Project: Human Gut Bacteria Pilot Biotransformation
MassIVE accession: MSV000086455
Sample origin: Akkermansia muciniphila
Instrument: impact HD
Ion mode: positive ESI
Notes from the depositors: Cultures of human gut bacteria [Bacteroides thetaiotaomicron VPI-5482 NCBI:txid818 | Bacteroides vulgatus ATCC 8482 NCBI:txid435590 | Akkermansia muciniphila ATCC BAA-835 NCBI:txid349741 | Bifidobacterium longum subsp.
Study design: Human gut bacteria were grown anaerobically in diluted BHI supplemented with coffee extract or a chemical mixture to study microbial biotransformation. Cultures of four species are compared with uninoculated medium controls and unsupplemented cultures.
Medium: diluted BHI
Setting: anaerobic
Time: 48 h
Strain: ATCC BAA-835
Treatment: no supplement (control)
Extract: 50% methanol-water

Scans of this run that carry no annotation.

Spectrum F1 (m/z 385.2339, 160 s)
70.007 22
83.991 5
86.044 14
110.025 15
127.044 51
155.046 48
169.100 7
171.078 5
215.112 100
216.115 10
235.092 4
266.104 6
272.141 22
273.141 4

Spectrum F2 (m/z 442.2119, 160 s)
74.003 22
83.991 38
86.043 31
101.022 21
102.006 43
110.024 85
116.025 56
129.060 47
140.031 39
173.059 24
181.028 29
185.060 26
199.042 31
203.074 100
217.055 70
227.041 31
231.072 20
235.094 42
244.105 22
245.054 84
253.107 45
346.111 17

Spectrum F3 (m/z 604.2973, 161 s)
70.007 16
116.025 19
136.035 56
169.099 48
197.099 65
227.078 90
229.092 15
233.105 62
234.106 14
245.089 19
261.103 100
262.106 18
326.156 82
327.158 13
342.168 11
360.180 43
361.183 11
441.227 30
461.234 16
489.229 71
490.231 23
604.298 56

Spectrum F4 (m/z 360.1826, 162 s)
70.007 13
86.043 5
104.005 15
120.036 5
181.066 4
183.119 6
229.130 100
230.131 11

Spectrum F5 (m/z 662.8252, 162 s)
86.044 13
102.007 11
110.024 40
116.027 29
129.060 17
156.041 12
168.033 12
185.061 12
203.074 92
231.073 68
235.094 25
245.056 20
253.106 23
346.112 39
372.181 14
475.161 28
605.293 26
605.791 15
609.341 14
614.803 13
622.337 12
662.826 100

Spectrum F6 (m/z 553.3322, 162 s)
70.006 12
86.044 10
110.025 7
120.036 19
127.044 7
129.061 8
130.008 6
136.035 27
147.039 18
155.045 13
183.117 18
211.115 31
212.116 6
227.078 16
242.129 5
244.106 94
245.089 100
246.095 13
270.087 6
283.125 11
310.199 7
553.334 11

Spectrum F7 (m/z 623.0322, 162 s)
289.925 5
331.940 8
351.947 5
393.960 16
413.968 8
415.964 12
455.980 14
457.977 5
475.987 17
477.983 27
540.003 76
541.005 9
558.014 30
623.032 100

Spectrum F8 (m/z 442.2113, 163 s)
74.003 25
83.991 48
86.043 57
101.022 22
102.006 45
110.025 100
116.025 65
129.060 55
140.031 40
156.041 20
173.059 45
181.029 35
185.061 28
199.042 21
203.074 97
217.055 78
227.040 27
231.071 26
235.095 39
245.054 59
253.108 38
354.167 21

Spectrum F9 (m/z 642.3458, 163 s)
70.007 7
115.041 9
143.079 6
198.094 18
226.093 73
227.096 10
229.092 4
258.087 6
355.149 30
356.153 6
357.162 10
358.148 4
375.177 10
454.225 5
455.209 12
456.212 4
472.235 100
473.238 21
474.237 4
525.261 5

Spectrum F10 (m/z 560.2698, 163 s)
70.008 10
120.037 13
141.062 24
169.063 38
217.106 11
245.090 100
246.094 12
316.150 9
392.171 9
560.269 10

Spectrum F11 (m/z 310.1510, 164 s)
70.007 32
84.028 20
86.043 6
104.005 28
110.025 13
120.036 25
129.060 23
130.044 26
147.074 51
148.077 5
217.106 43
218.110 4
226.128 13
227.132 5
244.143 100
245.105 16
245.147 19
300.153 14

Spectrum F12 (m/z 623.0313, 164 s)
289.925 4
331.938 8
333.935 4
351.947 6
393.961 14
413.967 8
415.965 10
455.981 13
457.977 4
475.988 15
477.983 30
478.984 4
540.002 79
541.003 9
558.016 28
623.032 100

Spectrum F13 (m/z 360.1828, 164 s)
70.007 42
84.027 7
86.042 17
104.005 25
104.986 7
120.034 9
129.059 18
132.059 9
141.062 9
143.079 8
166.054 12
167.055 7
169.099 29
183.117 7
197.099 11
200.113 7
201.091 7
217.107 6
229.130 100
230.132 21
256.943 8
292.967 19

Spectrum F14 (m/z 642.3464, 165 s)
70.007 8
115.041 11
118.042 6
143.079 7
198.095 23
226.092 82
227.095 12
229.093 6
258.087 8
327.151 4
355.148 38
356.151 7
357.163 12
358.152 5
375.176 9
454.223 5
455.208 16
456.210 4
472.235 100
473.238 26
525.263 5
642.344 4

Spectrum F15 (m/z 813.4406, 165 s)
183.117 19
187.041 7
211.116 28
217.092 48
244.107 29
286.121 14
294.163 13
312.176 90
313.178 18
318.151 45
321.165 8
383.180 18
440.245 14
496.271 10
498.253 8
517.299 8
528.300 100
529.304 30
579.312 8
597.323 58
598.327 17
813.442 22

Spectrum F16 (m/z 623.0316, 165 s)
289.924 4
331.940 8
351.947 6
393.960 18
413.967 10
415.966 12
455.981 12
457.974 4
475.987 15
477.984 34
478.981 4
540.003 83
541.005 8
558.014 26
559.019 4
623.031 100

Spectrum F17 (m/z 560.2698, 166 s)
70.007 15
86.043 6
120.037 23
129.060 16
136.033 7
141.063 30
142.068 5
157.098 10
169.064 41
170.070 6
171.045 11
203.074 7
217.093 19
229.129 5
244.106 10
245.090 100
246.092 14
298.135 5
316.150 11
392.171 12
401.189 9
560.269 9

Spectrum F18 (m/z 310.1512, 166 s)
70.007 18
86.043 9
98.927 9
104.005 26
110.024 22
115.042 7
120.037 29
129.059 35
130.044 22
136.038 9
147.074 41
156.041 7
170.026 7
201.094 10
206.069 7
217.110 28
218.113 14
226.131 11
244.143 100
245.105 8
245.149 18
300.155 13

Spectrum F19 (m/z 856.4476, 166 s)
155.045 4
186.092 10
214.093 6
256.107 5
284.106 49
285.108 8
369.202 17
397.198 51
398.202 11
468.277 4
496.274 24
497.232 7
497.276 8
610.320 13
611.318 6
643.331 100
644.332 35
645.336 8
709.389 9
856.448 18

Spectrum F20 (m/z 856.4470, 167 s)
155.045 6
186.092 9
214.091 8
284.105 56
285.107 8
369.202 17
397.198 56
398.202 14
468.276 7
496.271 26
497.236 5
497.276 10
610.322 9
611.320 4
643.330 100
644.333 40
645.337 8
709.392 6
856.448 20

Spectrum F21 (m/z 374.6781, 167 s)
70.007 11
83.991 5
84.027 6
102.007 8
104.004 10
120.037 9
122.017 6
129.060 15
130.043 9
140.031 7
147.074 31
167.047 75
168.050 6
185.060 42
217.107 33
226.130 14
233.071 22
244.143 100
245.106 10
245.145 12

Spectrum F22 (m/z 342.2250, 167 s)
70.007 34
84.028 4
86.043 18
104.986 8
110.025 18
120.037 5
129.060 4
183.117 20
211.117 5
229.130 100
230.132 12
244.143 8

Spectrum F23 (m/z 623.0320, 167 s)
229.130 4
289.924 5
331.939 8
351.947 4
393.960 15
413.969 11
415.964 10
455.981 16
457.978 5
475.987 17
477.983 28
478.985 4
540.003 79
541.006 9
558.014 30
623.032 100

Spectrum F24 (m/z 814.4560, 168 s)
147.039 6
169.101 6
234.107 7
244.106 100
245.110 9
291.153 9
293.168 12
294.166 5
312.178 11
321.166 31
329.193 6
388.213 6
418.225 11
440.243 35
441.247 11
487.287 16
517.299 23
518.301 8
528.302 8
553.327 5
597.320 7
760.424 9

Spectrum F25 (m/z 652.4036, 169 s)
147.038 12
169.100 16
185.133 8
197.099 12
213.132 14
244.106 100
245.109 13
310.196 16
409.272 4
440.243 13

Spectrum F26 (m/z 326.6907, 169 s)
70.007 26
72.023 19
86.043 25
115.042 4
130.008 28
147.038 61
169.099 50
170.103 6
183.119 7
185.133 50
186.137 5
197.099 19
211.116 10
213.132 27
214.134 5
227.077 29
244.106 100
245.109 11
310.197 12

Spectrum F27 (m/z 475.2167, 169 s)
70.007 13
153.028 4
171.043 31
183.117 5
219.053 22
229.130 100
230.133 12

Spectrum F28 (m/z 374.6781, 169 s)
70.007 20
83.991 10
86.043 11
102.005 9
104.005 11
120.036 12
129.060 17
130.043 10
147.075 27
167.047 78
168.050 6
185.060 48
197.101 8
215.058 7
215.112 7
217.107 30
226.130 12
233.070 27
243.108 9
244.143 100
245.108 11
245.146 13

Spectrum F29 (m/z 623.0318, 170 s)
289.925 4
331.940 8
341.166 4
342.173 5
351.946 7
353.942 4
393.960 17
413.966 10
415.964 13
455.980 15
457.976 5
475.988 16
477.983 30
540.003 87
541.004 8
558.013 29
623.033 100

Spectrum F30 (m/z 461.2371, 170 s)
70.007 24
84.027 7
86.043 11
101.021 7
110.024 7
120.036 5
129.061 11
157.061 45
183.117 7
205.073 29
207.067 4
229.130 100
230.131 17
263.118 4

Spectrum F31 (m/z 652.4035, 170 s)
70.007 5
147.038 11
169.099 16
185.133 7
197.099 12
213.132 12
229.130 7
244.106 100
245.109 15
310.196 14
311.200 4
337.092 4
361.165 4
440.244 12

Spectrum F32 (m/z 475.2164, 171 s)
70.007 23
86.007 6
104.005 4
110.027 10
120.034 5
127.045 5
129.060 17
132.060 5
136.034 5
143.078 6
149.022 5
155.047 7
171.043 41
183.116 7
217.106 5
219.053 16
226.093 6
229.129 100
230.135 5
302.153 11
303.159 4
320.148 7

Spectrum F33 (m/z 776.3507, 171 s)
70.007 5
136.035 24
197.099 9
203.074 100
204.077 10
225.097 9
340.136 59
341.140 9
366.156 11
383.183 17
384.183 7
411.179 61
412.179 15
546.253 7
574.247 12

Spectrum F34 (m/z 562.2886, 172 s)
70.007 6
104.005 11
130.044 5
175.075 11
185.061 21
203.074 14
229.130 100
230.134 12
316.115 4
360.184 8

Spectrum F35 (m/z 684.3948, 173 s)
86.043 8
185.133 5
213.060 6
215.112 15
230.088 100
231.092 13
243.111 89
244.114 12
329.167 7
356.206 48
357.208 11
427.284 6
455.282 9

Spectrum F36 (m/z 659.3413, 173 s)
70.007 5
171.079 4
217.106 20
245.091 100
246.094 12
268.145 10
387.229 4
392.172 7
489.231 18

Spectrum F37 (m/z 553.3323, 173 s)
70.006 13
87.002 5
120.037 6
136.036 5
167.046 5
183.117 14
184.076 6
211.117 16
212.075 37
213.079 5
229.130 100
230.134 14
267.110 5
286.157 5
308.146 6
309.132 10
325.170 15
326.167 8
343.182 8
383.220 13
440.244 19
553.334 23

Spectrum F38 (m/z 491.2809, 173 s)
70.007 10
136.035 40
137.038 4
229.130 100
230.133 12
235.120 16

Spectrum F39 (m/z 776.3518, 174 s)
70.007 9
86.007 9
126.013 9
129.059 12
136.035 23
171.044 12
186.053 8
203.074 100
204.071 8
225.096 11
229.130 16
230.088 13
244.105 9
340.139 45
366.153 10
383.179 17
409.226 11
411.179 64
412.185 13
458.184 10
603.303 10
776.356 24

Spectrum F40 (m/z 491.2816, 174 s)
70.007 17
120.036 4
136.035 40
183.116 5
229.130 100
230.132 14
235.120 15

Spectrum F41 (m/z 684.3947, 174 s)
86.044 9
185.132 5
213.060 7
215.112 15
230.088 100
231.091 13
243.110 93
244.112 13
329.167 8
356.205 48
357.210 10
427.280 6
455.281 12

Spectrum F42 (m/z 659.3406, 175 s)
171.079 5
217.105 21
245.091 100
246.095 13
268.144 12
316.149 4
392.173 9
415.226 4
489.230 17
490.234 5

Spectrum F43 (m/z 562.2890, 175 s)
70.008 7
86.043 5
104.004 13
110.027 4
120.037 8
130.044 9
141.028 6
157.061 5
159.038 5
175.074 15
183.117 5
185.061 28
203.073 16
217.092 5
226.127 5
229.130 100
230.133 11
316.114 5
360.182 6

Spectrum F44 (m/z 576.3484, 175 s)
110.025 33
116.026 15
138.025 7
178.101 18
183.118 61
184.121 8
206.101 5
211.117 71
212.120 11
223.130 100
224.133 13
229.130 12
251.128 87
252.131 13
326.192 43
327.195 9
439.285 5
461.281 15
462.284 4
576.350 21

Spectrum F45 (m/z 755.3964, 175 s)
70.009 5
86.044 8
167.047 6
184.076 15
212.075 79
213.077 8
226.094 8
229.129 97
230.133 14
244.106 11
309.132 8
316.133 10
326.155 5
343.184 8
413.195 11
423.216 7
440.243 100
441.246 21
482.218 5
527.243 10
738.369 5
755.401 8

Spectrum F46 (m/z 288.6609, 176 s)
70.007 14
86.043 10
110.025 100
111.027 6
116.025 33
138.026 6
178.101 37
206.101 6
223.129 74
224.133 9
251.128 37

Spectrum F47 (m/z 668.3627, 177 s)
167.047 6
184.076 12
195.046 5
201.095 10
212.075 57
213.079 6
229.094 5
229.129 100
230.133 12
309.130 6
326.157 6
343.183 8
423.217 5
440.243 45
441.246 13

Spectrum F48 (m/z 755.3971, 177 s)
70.007 11
86.043 8
167.047 5
184.076 8
195.047 4
212.076 61
213.060 5
213.080 6
229.130 100
230.132 16
243.113 6
244.106 17
301.137 5
316.134 10
343.184 13
413.195 7
423.218 7
440.243 77
441.249 18
482.218 4
510.217 5
527.242 8

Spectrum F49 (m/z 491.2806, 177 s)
70.007 28
84.027 15
86.043 17
110.023 9
112.029 10
120.037 20
129.060 15
136.035 55
137.037 8
183.117 11
198.093 8
199.079 9
211.116 8
216.107 9
227.080 11
229.092 12
229.129 100
230.132 20
232.089 8
235.118 22
245.086 9
344.164 8

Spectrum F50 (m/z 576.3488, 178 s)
70.007 5
110.025 41
111.027 5
116.025 15
138.026 8
178.101 22
183.118 64
184.120 8
206.100 7
211.117 66
212.119 9
223.129 100
224.131 13
229.129 14
251.128 69
252.131 13
324.214 5
326.192 33
327.195 6
439.283 4
461.282 10
576.349 17

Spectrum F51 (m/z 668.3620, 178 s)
70.007 5
167.048 8
183.119 4
184.075 10
195.050 4
201.094 13
212.075 51
213.078 7
229.130 100
230.131 11
309.130 6
326.160 9
343.183 10
423.215 5
440.243 44
441.248 13

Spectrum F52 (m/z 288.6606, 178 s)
70.007 14
86.044 7
110.025 100
111.027 5
116.025 33
138.027 9
178.101 43
179.105 5
206.101 5
223.129 61
224.132 11
251.127 34

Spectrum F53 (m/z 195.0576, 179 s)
70.899 6
83.007 10
90.896 12
108.992 5
110.024 27
122.997 8
132.918 24
138.026 100
139.029 8
142.916 13
150.930 28
155.938 5
168.943 4
173.953 5
195.058 34

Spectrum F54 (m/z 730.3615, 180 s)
70.007 9
129.059 7
147.075 9
217.107 28
218.111 5
226.130 12
244.142 100
245.104 4
245.146 16
340.118 21
341.122 5
344.168 5
391.224 6
459.199 4
488.281 15
730.362 76

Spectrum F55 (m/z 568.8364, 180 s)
129.061 4
213.060 11
226.092 14
230.088 100
231.092 12
339.188 9
468.238 17
469.243 5

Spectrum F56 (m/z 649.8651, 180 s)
70.008 5
86.043 5
213.059 7
226.094 8
230.088 100
231.093 11
244.109 4
329.165 4
337.091 12
468.242 8
581.329 5

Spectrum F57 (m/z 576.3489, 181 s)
70.007 6
86.044 5
110.025 26
116.025 12
129.061 4
138.025 8
178.101 15
183.117 58
184.119 5
211.117 77
212.119 8
223.130 100
224.133 15
229.129 11
251.128 78
252.132 6
326.193 39
327.195 6
439.286 5
461.283 8
576.348 20

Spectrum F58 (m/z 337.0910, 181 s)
70.007 28
84.027 32
98.926 15
102.005 8
110.025 100
111.026 9
120.037 23
129.061 28
130.025 8
130.043 13
139.086 8
147.074 20
197.943 16
215.958 13
217.105 9
235.102 9
244.142 32
256.940 9
274.955 12
292.964 10
313.169 8
337.091 15

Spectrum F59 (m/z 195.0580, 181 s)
72.881 8
90.896 8
98.925 4
108.993 5
110.025 20
111.030 4
123.000 17
130.920 5
132.918 28
138.026 100
139.027 4
142.918 7
150.931 28
195.058 26

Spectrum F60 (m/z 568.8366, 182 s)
70.007 6
129.060 6
133.019 4
213.060 11
226.093 16
230.088 100
231.091 10
339.190 10
468.239 21
469.242 5

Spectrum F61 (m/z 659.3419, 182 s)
70.007 6
120.037 11
141.063 20
169.063 36
199.078 15
217.106 8
227.077 37
228.080 6
229.093 12
245.104 10
247.106 9
298.138 6
316.150 11
344.168 100
345.172 18
491.245 14
588.303 5
659.341 31

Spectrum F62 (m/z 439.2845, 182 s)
70.007 14
86.043 17
110.025 5
116.025 24
183.117 100
184.120 15
211.117 91
212.119 7
229.129 19
324.214 9
326.190 11
439.282 6

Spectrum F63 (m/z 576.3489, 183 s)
70.007 9
110.025 35
116.025 14
138.025 7
178.101 23
183.117 60
184.118 6
211.116 64
212.122 13
223.129 100
224.132 13
229.129 15
251.128 76
252.133 9
326.192 33
327.193 6
461.284 11
576.349 16
